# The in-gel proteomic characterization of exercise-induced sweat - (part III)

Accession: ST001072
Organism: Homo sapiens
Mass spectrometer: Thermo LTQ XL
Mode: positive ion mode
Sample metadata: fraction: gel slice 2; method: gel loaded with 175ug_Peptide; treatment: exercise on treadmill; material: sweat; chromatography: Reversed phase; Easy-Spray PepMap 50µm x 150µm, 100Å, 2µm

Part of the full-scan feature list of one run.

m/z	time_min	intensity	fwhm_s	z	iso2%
1055.451	23.09	9.9e3	72	-	-
556.761	23.09	9.8e3	46	-	-
1100.425	23.09	9.6e3	36	-	-
1087.438	23.09	8.9e3	63	-	-
614.290	23.09	8.9e3	54	-	-
582.287	23.09	8.8e3	100	-	-
447.185	23.09	8.6e3	146	-	-
1128.481	23.09	7.3e3	45	-	-
422.156	23.09	7.0e3	73	-	-
356.194	23.09	6.9e3	54	-	-
370.136	23.09	6.8e3	55	-	-
588.116	23.09	5.9e3	155	-	-
361.154	23.09	5.6e3	82	-	-
383.230	23.09	5.1e3	55	-	-
1109.489	23.09	4.2e3	73	-	-
422.063	23.24	7.7e3	155	-	-
500.063	23.24	7.1e3	109	-	-
597.263	23.24	6.8e3	45	-	-
1166.437	23.24	6.1e3	36	-	-
682.894	23.24	5.3e3	72	-	-
459.036	23.39	2.2e4	109	-	-
457.057	23.39	2.0e4	164	-	-
732.401	23.39	1.9e4	63	-	-
1276.594	23.39	1.6e4	36	-	-
1021.429	23.39	6.1e3	63	-	-
626.919	23.39	5.0e3	118	-	-
461.032	23.39	4.8e3	72	-	-
376.148	23.39	4.4e3	146	-	-
486.064	23.54	2.0e4	119	-	-
502.971	23.54	1.3e4	154	-	-
841.345	23.54	9.5e3	127	-	-
814.114	23.54	8.4e3	82	-	-
516.005	23.54	7.9e3	136	-	-
443.027	23.54	6.4e3	91	-	-
379.906	23.54	5.8e3	90	-	-
440.274	23.54	4.3e3	118	-	-
724.939	23.54	3.0e3	73	-	-
462.086	23.69	9.8e3	109	-	-
496.960	23.69	9.6e3	190	-	-
443.052	23.69	8.6e3	146	-	-
487.006	23.69	7.3e3	127	-	-
794.422	23.69	6.5e3	36	-	-
500.975	23.69	5.6e3	118	-	-
459.053	23.69	4.1e3	82	-	-
998.529	23.69	3.7e3	82	-	-
486.994	23.69	3.7e3	82	-	-
379.162	23.84	1.3e4	45	-	-
1000.451	23.84	1.2e4	82	1	-
1419.559	23.84	8.0e3	54	-	-
500.033	23.84	5.6e3	128	-	-
461.002	23.84	5.4e3	100	-	-
560.305	23.84	4.8e3	109	-	-
371.194	23.84	4.7e3	72	-	-
487.216	23.84	4.3e3	63	-	-
564.275	23.84	4.3e3	81	-	-
1073.561	23.99	1.4e4	45	-	-
694.818	23.99	1.0e4	81	-	-
518.943	23.99	7.8e3	172	-	-
517.934	23.99	5.7e3	91	-	-
460.040	23.99	3.7e3	54	-	-
467.000	24.15	1.9e4	145	-	-
459.015	24.15	1.4e4	154	-	-
595.244	24.15	1.3e4	109	-	-
443.029	24.15	9.0e3	100	-	-
543.325	24.15	9.0e3	117	-	-
548.903	24.15	8.1e3	118	-	-
465.024	24.15	8.1e3	155	-	-
473.971	24.15	7.9e3	145	-	-
464.976	24.15	7.0e3	118	-	-
610.946	24.15	5.8e3	145	-	-
480.988	24.15	4.7e3	73	-	-
457.928	24.15	4.4e3	109	-	-
625.255	24.30	2.3e4	144	-	-
465.206	24.30	2.2e4	127	-	-
445.018	24.30	2.0e4	164	-	-
383.008	24.30	1.5e4	155	-	-
423.055	24.30	1.2e4	154	-	-
508.988	24.30	8.0e3	145	-	-
498.937	24.30	6.6e3	100	-	-
486.958	24.30	4.2e3	63	-	-
565.233	24.30	3.7e3	82	-	-
860.313	24.45	1.9e4	45	-	-
832.364	24.45	1.2e4	27	-	-
851.365	24.45	1.1e4	36	-	-
587.942	24.45	8.5e3	153	-	-
830.387	24.45	7.3e3	45	-	-
725.282	24.45	5.4e3	63	-	-
469.977	24.45	4.4e3	109	-	-
447.014	24.45	4.1e3	46	-	-
755.293	24.60	1.2e4	117	-	-
622.298	24.60	7.5e3	64	-	-
1360.606	24.60	6.6e3	36	-	-
393.059	24.60	6.1e3	173	-	-
1506.663	24.60	4.7e3	36	-	-
485.984	24.60	3.5e3	55	-	-
1128.629	24.75	1.1e4	73	1	-
785.304	24.75	1.0e4	126	-	-
476.974	24.75	6.7e3	136	-	-
435.196	24.75	6.0e3	100	-	-
933.137	24.75	5.8e3	90	-	-
